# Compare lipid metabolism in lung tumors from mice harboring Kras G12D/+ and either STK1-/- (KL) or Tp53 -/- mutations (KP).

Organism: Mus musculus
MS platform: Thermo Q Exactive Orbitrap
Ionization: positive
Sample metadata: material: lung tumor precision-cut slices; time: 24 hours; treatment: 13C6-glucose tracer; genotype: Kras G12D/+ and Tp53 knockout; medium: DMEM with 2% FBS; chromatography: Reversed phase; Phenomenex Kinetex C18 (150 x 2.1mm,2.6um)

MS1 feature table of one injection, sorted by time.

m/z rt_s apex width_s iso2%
1777.036 721 1.5e6 5 56
910.822 721 1.2e6 13 -
971.790 721 1.2e6 7 -
1533.072 721 1.2e6 5 -
934.823 721 1.1e6 9 -
781.592 721 1.0e6 6 -
1539.192 721 7.3e5 3 -
712.559 721 7.1e5 8 -
512.198 722 6.0e6 5 -
719.605 722 3.6e6 4 -
889.022 722 3.4e6 4 -
601.519 722 1.7e6 6 -
848.761 722 9.3e5 10 -
956.806 722 9.0e5 5 -
774.564 722 7.9e5 8 -
830.504 722 7.9e5 5 -
975.754 722 7.4e5 5 -
763.626 722 7.0e5 4 -
994.786 722 3.5e6 10 -
861.611 722 3.3e6 6 -
902.029 722 2.9e6 5 -
751.587 722 2.9e6 7 -
903.811 722 2.3e6 12 -
657.235 722 2.2e6 5 -
1530.140 722 1.8e6 7 -
1291.863 722 1.6e6 6 53
824.770 722 1.1e6 8 -
1535.080 722 8.9e5 6 -
1656.996 722 7.2e5 4 -
1463.121 722 6.9e5 5 -
801.602 722 6.7e5 4 -
846.754 723 4.9e6 8 -
928.833 723 3.6e6 8 -
738.542 723 2.5e6 3 -
829.000 723 2.0e6 5 -
551.504 723 1.3e6 9 -
828.783 723 1.2e6 5 -
632.510 723 1.1e6 6 -
1194.818 723 1.0e6 4 -
949.726 723 9.0e5 6 -
